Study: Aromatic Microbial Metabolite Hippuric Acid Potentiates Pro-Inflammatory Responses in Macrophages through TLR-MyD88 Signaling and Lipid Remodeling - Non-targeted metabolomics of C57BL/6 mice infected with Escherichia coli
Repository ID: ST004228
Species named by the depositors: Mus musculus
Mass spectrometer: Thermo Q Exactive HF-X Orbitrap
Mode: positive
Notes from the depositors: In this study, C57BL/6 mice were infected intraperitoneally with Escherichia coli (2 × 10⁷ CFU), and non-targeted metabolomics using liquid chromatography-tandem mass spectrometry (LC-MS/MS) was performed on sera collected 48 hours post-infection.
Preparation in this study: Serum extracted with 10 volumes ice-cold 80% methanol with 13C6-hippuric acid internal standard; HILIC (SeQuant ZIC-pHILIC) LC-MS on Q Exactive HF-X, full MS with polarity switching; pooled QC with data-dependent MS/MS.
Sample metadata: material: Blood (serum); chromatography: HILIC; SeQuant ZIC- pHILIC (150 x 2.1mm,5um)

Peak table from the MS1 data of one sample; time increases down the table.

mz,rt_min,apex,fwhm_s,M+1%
242.510,1.80,2.7e5,17,-
173.137,1.80,2.1e5,19,-
366.212,1.80,1.7e5,20,-
156.112,1.82,2.9e6,14,-
218.139,1.82,6.6e5,21,-
201.113,1.82,5.1e5,21,-
220.110,1.82,4.5e5,11,-
187.097,1.82,4.5e5,21,-
292.176,1.82,4.0e5,21,-
352.197,1.82,3.1e5,20,-
206.176,1.82,3.1e5,17,-
150.121,1.82,2.0e5,23,-
232.191,1.82,2.0e5,35,-
420.260,1.84,7.8e5,16,-
184.105,1.84,2.6e5,19,-
129.055,1.84,2.3e5,14,-
256.131,1.85,8.6e5,9,-
292.212,1.85,3.0e5,12,-
265.180,1.85,1.6e5,8,-
228.178,1.87,2.3e5,8,-
158.118,1.87,2.0e5,16,-
371.327,1.87,2.0e5,8,-
295.530,1.87,1.6e5,8,-
131.086,1.87,1.4e5,8,-
391.961,1.89,2.0e5,14,-
217.108,1.91,5.2e6,88,-
173.081,1.91,1.6e6,139,10
240.153,1.91,2.7e5,11,-
116.107,1.93,3.5e5,19,-
152.129,1.95,4.9e6,63,-
212.150,1.95,4.3e6,6,9
185.129,1.95,1.6e6,11,-
253.155,1.95,1.0e6,39,-
343.296,1.95,6.0e5,6,-
156.139,1.95,5.7e5,24,-
199.097,1.95,5.6e5,25,-
342.203,1.95,4.6e5,11,-
261.121,1.95,3.8e5,25,-
264.145,1.95,3.7e5,8,-
167.071,1.95,3.2e5,34,-
427.265,1.95,1.7e5,16,-
172.097,1.97,3.3e6,3,-
221.170,1.97,2.9e6,6,23
130.087,1.97,2.4e6,6,-
185.083,1.97,2.3e6,6,-
133.086,1.97,2.1e6,5,-
174.113,1.97,1.3e6,5,-
125.060,1.97,1.2e6,28,-
143.082,1.97,1.2e6,5,-
138.092,1.97,1.0e6,5,-
228.124,1.97,1.0e6,5,-
216.124,1.97,7.9e5,6,-
200.146,1.97,7.9e5,5,-
156.102,1.97,7.3e5,5,-
188.129,1.97,6.9e5,8,-
198.113,1.97,6.9e5,6,-
318.155,1.97,6.8e5,8,-
184.170,1.97,6.5e5,7,-
152.071,1.97,6.4e5,6,-
128.107,1.97,5.6e5,5,-
186.113,1.97,4.6e5,8,-
143.071,1.97,3.5e5,24,-
232.119,1.97,3.5e5,6,-
142.123,1.97,3.4e5,10,-
210.113,1.97,3.0e5,9,-
98.060,1.97,2.9e5,29,-
126.092,1.97,2.8e5,10,-
280.521,1.97,2.5e5,9,-
117.103,1.97,2.3e5,6,-
154.087,1.97,2.2e5,11,-
206.103,1.97,2.0e5,15,-
282.280,1.97,1.8e5,11,-
98.097,1.97,1.8e5,25,-
160.134,1.97,1.7e5,20,-
200.129,1.97,1.7e5,24,-
124.086,1.99,5.2e6,5,-
115.087,1.99,3.1e6,5,-
126.067,1.99,1.8e6,3,-
158.082,1.99,1.4e6,6,-
101.070,1.99,9.2e5,5,-
257.150,1.99,8.0e5,8,-
147.056,1.99,7.1e5,6,-
112.051,1.99,6.6e5,3,-
289.150,1.99,6.4e5,5,-
139.051,1.99,6.3e5,8,-
160.097,1.99,5.7e5,6,-
142.087,1.99,5.7e5,8,-
246.134,1.99,4.4e5,38,-
226.108,1.99,4.3e5,11,-
127.087,1.99,3.9e5,6,-
85.076,1.99,3.6e5,18,-
98.072,1.99,3.5e5,10,-
180.102,1.99,3.1e5,17,-
112.076,1.99,2.6e5,16,-
110.060,1.99,2.2e5,12,-
129.103,1.99,2.1e5,107,-
136.076,1.99,2.0e5,12,-
84.081,1.99,1.5e5,7,-
326.379,2.01,5.8e5,16,-
147.081,2.01,5.4e5,14,-
